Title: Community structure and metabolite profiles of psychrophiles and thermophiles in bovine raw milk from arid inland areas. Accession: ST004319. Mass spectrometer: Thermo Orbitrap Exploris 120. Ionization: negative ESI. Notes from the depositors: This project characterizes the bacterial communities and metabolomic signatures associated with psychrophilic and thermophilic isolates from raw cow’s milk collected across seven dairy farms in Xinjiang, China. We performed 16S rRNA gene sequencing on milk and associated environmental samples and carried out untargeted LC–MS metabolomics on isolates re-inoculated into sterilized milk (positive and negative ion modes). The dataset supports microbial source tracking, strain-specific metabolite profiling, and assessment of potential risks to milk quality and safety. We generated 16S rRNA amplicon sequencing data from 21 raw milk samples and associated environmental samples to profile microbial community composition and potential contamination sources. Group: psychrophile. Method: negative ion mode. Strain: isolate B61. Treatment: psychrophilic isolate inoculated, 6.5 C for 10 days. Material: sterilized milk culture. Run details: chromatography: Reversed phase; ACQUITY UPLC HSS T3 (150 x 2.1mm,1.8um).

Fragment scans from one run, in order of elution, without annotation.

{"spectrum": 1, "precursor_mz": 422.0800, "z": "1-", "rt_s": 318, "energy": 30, "ms2": [[61.9885, 1000], [230.4136, 252], [140.5828, 221], [189.7552, 220], [217.1283, 206], [335.2789, 197], [56.7783, 188], [74.8640, 186], [55.7424, 177]]}

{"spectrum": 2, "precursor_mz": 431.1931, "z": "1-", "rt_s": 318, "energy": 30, "ms2": [[431.1943, 1000], [178.9114, 204], [413.1845, 125], [116.9290, 109], [148.8435, 78], [322.7553, 76], [57.8984, 68]]}

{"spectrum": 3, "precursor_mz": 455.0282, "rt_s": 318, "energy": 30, "ms2": [[391.2354, 1000], [409.2467, 750], [71.0230, 274], [237.0719, 255], [166.1041, 255]]}

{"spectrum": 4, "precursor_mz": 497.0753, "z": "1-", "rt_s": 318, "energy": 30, "ms2": [[461.1007, 1000], [345.5016, 548], [78.5944, 472], [364.4887, 442], [167.6525, 415]]}

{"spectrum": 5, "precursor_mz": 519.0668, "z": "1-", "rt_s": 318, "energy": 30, "ms2": [[501.0594, 1000], [349.0120, 812], [348.0181, 530], [461.5728, 454], [155.5638, 403], [58.6566, 382]]}

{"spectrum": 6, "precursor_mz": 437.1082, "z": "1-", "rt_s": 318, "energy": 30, "ms2": [[269.0344, 1000], [116.9284, 274], [419.3652, 135], [401.1344, 86], [270.0360, 60], [379.1211, 52], [334.7965, 45], [102.0589, 44], [98.0031, 42]]}

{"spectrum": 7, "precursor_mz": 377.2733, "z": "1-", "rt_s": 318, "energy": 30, "ms2": [[52.8130, 1000], [72.8980, 945], [272.3740, 857], [116.9291, 812], [72.4483, 809], [105.2534, 802], [104.5850, 802]]}

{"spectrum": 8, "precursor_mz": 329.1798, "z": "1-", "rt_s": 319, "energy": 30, "ms2": [[329.1803, 1000], [80.9655, 198], [79.9576, 166], [168.0018, 78], [51.9933, 77], [115.9237, 75], [97.9782, 68]]}

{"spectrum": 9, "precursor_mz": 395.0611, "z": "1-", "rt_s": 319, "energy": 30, "ms2": [[116.9290, 1000], [226.9881, 738], [269.0345, 667], [349.0116, 456], [265.1498, 415], [359.0809, 221], [244.9998, 212], [58.9276, 188], [194.9052, 184]]}

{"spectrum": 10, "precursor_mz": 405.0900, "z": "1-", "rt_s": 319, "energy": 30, "ms2": [[226.9876, 1000], [269.0353, 839], [116.9288, 431], [75.9114, 273]]}

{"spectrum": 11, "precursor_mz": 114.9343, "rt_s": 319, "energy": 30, "ms2": [[114.9345, 1000], [55.0507, 51], [71.0145, 40], [99.9464, 39]]}

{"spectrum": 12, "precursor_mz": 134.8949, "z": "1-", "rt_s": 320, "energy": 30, "ms2": [[134.8950, 1000], [134.8670, 88], [134.0477, 18], [134.9221, 7], [135.0456, 6], [135.0316, 6], [134.9397, 5], [134.9157, 5]]}
